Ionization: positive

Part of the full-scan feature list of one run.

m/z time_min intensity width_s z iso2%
472.250 6.91 4.0e3 5 - -
272.933 6.91 3.9e3 18 - -
256.958 6.91 2.2e3 4 - -
398.761 6.92 2.4e3 38 2 -
217.104 6.93 5.3e3 9 - -
433.256 6.93 2.6e3 6 - -
197.915 6.94 2.2e3 69 - -
450.292 6.95 4.2e3 14 - -
282.907 6.95 3.2e3 2 - -
312.362 6.95 5.6e3 3 1 -
255.942 6.96 6.7e3 4 - -
273.914 6.96 3.5e3 15 - -
311.294 6.96 2.5e3 3 - -
256.951 6.97 2.1e3 6 - -
309.204 6.98 9.2e3 3 - -
115.963 6.98 4.8e3 152 - -
297.239 6.98 3.5e3 5 1 -
167.986 6.98 2.6e3 36 - -
383.282 6.98 2.5e3 3 - -
372.270 6.99 3.0e3 5 2 -
255.945 6.99 7.0e3 2 - -
117.958 7.00 2.2e3 121 - -
441.187 7.00 5.5e3 4 1 -
480.404 7.00 5.2e3 3 1 -
282.903 7.00 2.4e3 4 - -
321.212 7.01 1.3e4 2 - -
101.951 7.01 8.4e3 2 - -
151.036 7.01 6.2e3 17 - -
310.311 7.01 5.2e3 3 - -
319.194 7.01 4.3e3 2 - -
77.039 7.01 3.0e3 1 - -
280.094 7.01 2.9e3 4 - -
177.113 7.01 2.8e3 19 - -
147.083 7.01 2.1e3 3 - -
217.104 7.02 5.3e3 4 - -
399.217 7.02 4.5e3 3 - -
448.288 7.02 3.8e3 4 - -
566.276 7.02 2.7e3 4 - -
403.231 7.02 2.3e3 3 - -
341.304 7.03 1.1e4 4 1 -
